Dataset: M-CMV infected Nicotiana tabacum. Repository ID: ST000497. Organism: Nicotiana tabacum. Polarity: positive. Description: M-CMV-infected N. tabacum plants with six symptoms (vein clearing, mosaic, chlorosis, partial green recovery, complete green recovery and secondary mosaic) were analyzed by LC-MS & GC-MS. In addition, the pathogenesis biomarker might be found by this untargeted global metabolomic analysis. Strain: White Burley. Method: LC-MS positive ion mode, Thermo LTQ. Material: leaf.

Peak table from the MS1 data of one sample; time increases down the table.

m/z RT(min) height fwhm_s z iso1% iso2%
142.1 3.04 3.7e4 2 - - -
414.2 3.04 2.4e4 3 - - -
553.5 3.04 2.0e4 2 - - -
214.1 3.04 1.7e4 3 - - -
505.4 3.04 1.4e4 5 - - -
313.3 3.04 1.4e4 4 - - -
415.3 3.04 1.3e4 3 - - -
697.6 3.04 9.9e3 3 - - -
606.0 3.04 2.4e4 3 - - -
94.1 3.04 2.0e4 13 - - -
483.1 3.04 2.0e4 2 - - -
443.4 3.04 1.7e4 2 - - -
383.5 3.04 1.7e4 2 - - -
692.2 3.04 1.4e4 2 1 42 -
307.3 3.04 1.2e4 2 - - -
315.9 3.04 1.2e4 3 - - -
554.0 3.04 1.2e4 2 - - -
308.3 3.04 1.1e4 3 - - -
282.3 3.04 1.0e4 3 - - -
798.9 3.05 5.6e4 3 1 53 -
195.2 3.05 4.8e4 9 - - -
405.4 3.05 4.6e4 2 - - -
210.1 3.05 2.9e4 5 - - -
227.1 3.05 2.4e4 2 - - -
389.2 3.05 1.7e4 3 - - -
190.1 3.05 1.5e4 12 - - -
473.5 3.05 1.4e4 3 1 39 26
686.2 3.05 1.0e4 3 1 35 -
329.3 3.05 9.8e3 4 - - -
496.4 3.06 3.2e4 2 - - -
497.4 3.06 2.1e4 2 - - -
442.2 3.06 1.8e4 2 - - -
586.0 3.06 1.3e4 2 - - -
177.1 3.06 1.0e4 10 - - -
286.4 3.07 1.4e4 3 - - -
256.2 3.08 4.3e4 2 1 28 -
370.3 3.08 3.5e4 3 - - -
162.0 3.08 3.3e4 2 - - -
736.2 3.08 2.6e4 3 1 32 -
375.3 3.08 1.7e4 2 - - -
131.0 3.08 1.5e4 14 - - -
86.1 3.08 1.1e4 13 - - -
138.1 3.08 1.1e4 12 - - -
668.9 3.08 1.1e4 4 - - -
578.7 3.08 1.0e4 10 - - -
332.1 3.09 2.6e4 2 1 27 -
243.3 3.09 1.9e4 3 - - -
331.4 3.09 1.3e4 3 - - -
638.2 3.09 1.2e4 1 1 31 -
268.0 3.10 3.2e4 3 - - -
534.5 3.10 1.9e4 2 - - -
535.6 3.10 1.2e4 4 - - -
296.0 3.10 1.2e4 6 - - -
441.0 3.10 1.0e4 8 - - -
405.6 3.10 9.8e3 3 - - -
411.3 3.11 1.7e4 3 - - -
523.3 3.11 1.0e4 9 - - -
100.0 3.11 1.0e4 14 - - -
291.2 3.11 1.0e4 8 - - -
432.2 3.12 3.3e4 2 - - -
437.4 3.12 2.5e4 2 - - -
85.0 3.12 2.4e4 14 - - -
189.1 3.12 1.2e4 14 - - -
294.3 3.12 1.1e4 4 - - -
309.4 3.12 1.0e4 3 - - -
266.1 3.12 2.8e4 2 - - -
293.2 3.12 1.8e4 2 - - -
374.3 3.12 1.5e4 3 - - -
745.3 3.12 9.6e3 2 - - -
347.4 3.13 1.9e4 3 - - -
346.3 3.14 2.8e4 2 - - -
418.1 3.14 2.2e4 2 - - -
238.3 3.15 3.1e4 2 - - -
519.2 3.15 2.6e4 3 - - -
528.4 3.15 1.2e4 5 - - -
476.5 3.16 5.5e4 2 - - -
356.0 3.16 4.5e4 2 1 26 -
395.4 3.16 2.5e4 2 - - -
340.3 3.16 2.0e4 2 - - -
345.4 3.16 2.0e4 2 - - -
361.3 3.16 1.8e4 2 1 29 24
324.2 3.16 1.6e4 3 - - -
339.2 3.16 1.5e4 2 - - -
355.4 3.16 1.4e4 4 - - -
323.3 3.16 1.4e4 4 - - -
553.1 3.16 1.3e4 3 - - -
335.2 3.16 1.3e4 3 1 29 -
590.2 3.16 1.2e4 3 1 41 -
389.5 3.16 1.2e4 4 - - -
437.4 3.17 4.4e4 2 1 25 -
332.3 3.17 1.3e4 2 - - -
316.3 3.17 1.3e4 3 - - -
267.2 3.17 1.1e4 3 - - -
176.1 3.18 1.8e4 4 - - -
371.4 3.18 1.5e4 4 - - -
250.2 3.18 1.2e4 2 - - -
354.4 3.18 1.0e4 3 - - -
215.1 3.18 1.7e4 3 - - -
313.3 3.18 1.4e4 3 - - -
554.2 3.19 3.7e4 2 1 31 17
